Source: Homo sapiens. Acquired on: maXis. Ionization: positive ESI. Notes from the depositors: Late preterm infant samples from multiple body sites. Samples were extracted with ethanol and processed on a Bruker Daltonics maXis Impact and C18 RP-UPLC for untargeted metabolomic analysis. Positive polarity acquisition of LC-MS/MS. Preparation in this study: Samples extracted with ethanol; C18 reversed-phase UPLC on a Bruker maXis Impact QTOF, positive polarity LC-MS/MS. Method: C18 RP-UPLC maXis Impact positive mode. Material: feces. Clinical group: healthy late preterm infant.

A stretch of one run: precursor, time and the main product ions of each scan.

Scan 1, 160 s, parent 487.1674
m/z:
209.081,210.085,211.089,216.127,226.029,301.077,302.078,303.074,454.261
Abund:
48,5,1,3,3,100,17,6,1

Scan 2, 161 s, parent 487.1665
m/z:
180.105,198.114,209.082,210.082,216.122,225.051,226.029,229.119,230.143,241.146,242.152,261.068,265.157,267.116,275.139,281.112,293.156,299.148,301.077,302.081,303.077,454.262
Abund:
2,2,45,2,6,2,4,2,2,3,2,3,11,2,2,2,3,2,100,12,6,2

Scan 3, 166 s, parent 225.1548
m/z:
95.061,96.069,97.074,105.035,107.085,109.077,110.081,123.090,149.064,179.158,181.080,197.016,199.090,207.152,208.155
Abund:
9,30,5,10,5,16,5,8,7,27,13,9,9,100,15

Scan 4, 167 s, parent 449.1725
m/z:
129.071,130.066,146.060,149.062,156.083,167.073,183.095,184.078,185.081,187.073,188.074,193.087,212.074,229.100,230.103,231.115,245.080,257.096,263.089,269.093,271.106,281.091
Abund:
4,17,4,3,5,3,18,77,11,2,8,3,3,100,13,3,6,4,3,3,4,3

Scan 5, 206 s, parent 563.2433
m/z:
227.063,245.074,247.097,263.085,264.087,267.160,281.095,285.135,301.100,302.103,305.140,319.111,320.114,321.115,323.107,337.111,342.128,563.243
Abund:
4,11,4,22,2,1,2,2,36,5,2,100,14,2,1,2,1,7

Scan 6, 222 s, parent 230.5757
m/z:
77.039,95.050,100.992,105.035,106.038,117.003,119.002,137.014,145.020,149.062,150.065,160.994,161.998,163.031,179.004,180.007,181.042,197.016,198.019,215.026,216.030,217.029
Abund:
8,14,3,96,10,3,4,3,5,39,5,19,2,7,45,3,5,69,8,100,8,2

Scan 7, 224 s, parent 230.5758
m/z:
77.039,95.050,100.992,105.035,106.038,117.002,119.004,137.013,145.019,149.062,150.066,160.994,163.031,179.005,180.008,181.041,184.006,197.016,198.018,215.026,216.030,219.018
Abund:
10,17,2,100,10,3,4,2,5,42,6,19,7,39,3,4,3,69,7,100,11,3

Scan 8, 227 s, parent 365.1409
m/z:
93.070,105.033,105.072,111.084,123.087,125.100,149.027,181.048,185.084,191.109,197.015,215.027,233.114,249.112,249.158,251.129,285.066,301.099,349.203,363.182,363.232,365.143
Abund:
14,38,15,15,13,12,13,13,12,11,13,17,10,16,12,52,15,22,94,24,11,100

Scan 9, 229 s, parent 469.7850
m/z:
89.059,133.088,144.078,156.083,170.065,177.115,183.095,196.092,215.086,218.100,219.111,229.099,229.157,233.078,240.117,251.082,261.113,263.129,277.099,449.244,467.264,468.261
Abund:
46,66,20,25,30,31,22,15,17,16,16,43,23,27,18,14,48,22,23,14,100,30

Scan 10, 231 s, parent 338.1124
m/z:
105.036,119.084,121.102,137.063,141.093,157.103,167.108,179.121,187.077,197.016,215.027,219.108,221.083,263.089,293.189,318.213,319.192,321.221,335.186,336.188,336.231,338.110
Abund:
34,21,33,47,21,23,36,56,23,47,79,25,57,22,31,26,25,61,61,100,26,45

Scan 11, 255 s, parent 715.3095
m/z:
85.029,97.029,109.030,127.041,133.102,145.052,146.055,147.119,148.123,163.062,165.131,175.114,193.125,194.129,211.136,212.139,229.147,337.170,355.180,356.183,373.192,374.194
Abund:
18,14,8,35,12,82,7,37,6,20,19,14,100,12,84,10,26,8,34,6,38,6

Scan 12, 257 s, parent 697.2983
m/z:
85.029,97.030,127.040,133.103,145.052,147.119,163.062,165.129,175.112,193.125,194.128,211.137,212.140,229.145,337.108,337.170,351.218,355.180,356.184,357.240,373.190,377.134
Abund:
19,15,38,18,64,46,12,27,10,100,14,67,9,30,10,11,8,36,7,8,23,8

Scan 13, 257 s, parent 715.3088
m/z:
85.029,97.028,109.030,126.056,127.040,133.103,145.052,147.119,163.063,165.130,175.115,193.125,194.129,204.090,211.136,212.139,229.147,337.169,355.179,356.182,373.191,374.192
Abund:
14,15,8,24,42,11,73,39,17,18,15,100,18,64,81,11,22,14,35,9,33,7

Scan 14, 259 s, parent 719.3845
m/z:
126.057,127.040,138.057,145.053,168.067,186.077,193.126,194.127,204.089,205.092,211.137,299.141,335.186,351.221,352.227,365.140,367.183,391.205,403.175,405.199,407.206,407.246
Abund:
37,6,9,12,8,9,22,8,100,12,14,9,6,13,4,5,5,6,5,6,7,4

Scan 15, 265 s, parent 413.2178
m/z:
99.046,105.032,105.069,107.085,109.068,123.080,125.098,131.088,133.102,141.093,149.097,153.093,163.079,165.092,181.052,209.120,263.083,291.124,351.142,411.168,411.201,413.218
Abund:
4,5,4,4,4,4,6,7,5,5,11,5,5,4,4,5,5,6,8,11,13,100

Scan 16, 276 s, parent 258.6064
m/z:
95.049,105.034,106.037,112.992,115.007,131.003,133.102,151.030,160.992,163.077,164.081,179.003,180.007,182.998,189.045,191.062,197.014,198.017,215.025,216.027,233.033,255.058
Abund:
3,63,7,4,2,3,4,2,15,23,4,41,2,2,3,5,71,6,100,10,5,2

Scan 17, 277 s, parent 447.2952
m/z:
105.035,123.081,125.098,135.082,141.091,163.077,171.105,189.115,197.015,215.026,227.130,228.133,243.127,245.139,302.188,303.197,309.170,330.185,413.221,445.224,445.258,447.296
Abund:
2,6,5,4,3,5,4,3,3,5,16,3,5,6,16,6,3,5,5,2,4,100

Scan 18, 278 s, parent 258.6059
m/z:
77.038,85.029,91.054,95.049,105.034,105.071,106.038,112.992,144.103,151.028,160.993,162.115,163.077,164.080,179.004,191.060,197.014,198.019,209.072,215.025,216.029,233.035
Abund:
4,11,6,5,80,6,8,4,5,4,18,12,27,5,38,5,72,5,4,100,12,5

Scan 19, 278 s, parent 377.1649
m/z:
85.029,105.035,105.071,106.040,125.096,145.071,149.061,160.993,163.078,179.003,191.061,197.015,197.086,206.091,209.071,215.026,233.036,258.104,277.074,295.087,296.089,313.097
Abund:
7,39,6,6,6,9,12,14,17,35,13,43,22,18,12,82,6,100,11,51,10,27

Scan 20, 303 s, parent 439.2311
m/z:
81.070,95.049,105.035,107.084,117.069,119.088,131.088,133.100,135.117,145.103,149.059,149.097,153.092,155.107,163.115,167.107,201.128,233.079,436.277,437.215,437.249,439.231
Abund:
6,8,8,6,7,6,8,10,6,9,13,10,10,6,10,6,7,9,31,11,19,100

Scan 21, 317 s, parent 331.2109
m/z:
81.069,85.028,93.069,95.086,97.100,105.033,105.068,107.085,109.101,121.028,121.102,125.096,137.097,147.117,149.060,149.095,150.064,153.091,155.108,165.054,171.106,189.113
Abund:
4,5,5,3,10,25,4,4,5,7,3,14,3,3,100,3,12,5,3,19,3,7

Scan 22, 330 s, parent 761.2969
m/z:
241.132,287.142,299.138,300.141,301.148,447.239,457.158,475.034,475.168,476.171,477.174,583.252,758.308
Abund:
5,1,100,18,2,3,4,1,92,22,4,1,1

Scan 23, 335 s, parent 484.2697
m/z:
85.028,91.055,97.063,97.100,105.068,107.084,119.084,125.094,131.082,133.100,144.102,149.059,189.164,197.078,203.178,274.110,275.108,333.207,394.291,481.245,482.234,484.271
Abund:
25,8,7,8,10,9,9,9,7,13,17,7,20,7,7,12,7,7,13,11,8,100

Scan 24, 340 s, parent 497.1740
m/z:
97.101,105.033,157.083,233.078,234.081,261.106,305.096,375.141,381.092,382.095,383.101,495.279,497.174
Abund:
1,1,1,25,3,1,2,1,27,6,1,1,100

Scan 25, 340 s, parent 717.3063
m/z:
299.138,300.140,301.144,431.178,432.184
Abund:
100,18,2,14,3

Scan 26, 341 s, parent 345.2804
m/z:
85.027,86.031,95.084,105.032,109.099,129.077,144.101,145.103,149.060,163.075,183.174,184.177,201.183,285.205,286.208,345.281
Abund:
100,5,2,4,1,2,17,1,1,4,8,1,2,16,4,11

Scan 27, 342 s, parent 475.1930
m/z:
93.069,105.032,116.069,120.079,121.081,135.116,145.099,149.023,149.059,150.063,163.074,193.044,193.086,257.098,259.082,355.163,361.121,415.178,429.332,472.308,473.240,473.302
Abund:
3,22,4,5,3,3,3,17,100,9,30,3,4,8,3,8,6,4,9,3,4,10

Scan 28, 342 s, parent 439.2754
m/z:
70.063,83.083,86.094,105.031,116.070,117.072,125.096,133.099,147.115,151.109,165.092,165.127,175.107,193.120,211.136,278.210,296.216,324.219,399.158,436.273,437.206,437.254
Abund:
9,8,41,5,100,6,7,11,18,7,7,7,6,22,8,25,11,5,5,8,6,10

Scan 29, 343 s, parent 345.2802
m/z:
85.027,86.030,95.084,105.032,109.100,129.077,144.101,145.104,147.115,163.074,183.174,201.184,229.142,285.204,286.207,345.280
Abund:
100,5,2,6,2,2,14,2,1,5,6,1,1,13,3,8

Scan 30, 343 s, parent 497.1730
m/z:
105.030,107.085,121.100,129.051,133.103,135.118,147.116,149.059,163.076,233.077,234.080,261.107,277.066,278.069,375.138,376.140,381.093,382.095,409.119,495.247,495.285,497.173
Abund:
1,1,1,9,1,1,1,1,2,16,2,1,23,3,6,1,12,2,1,1,1,100
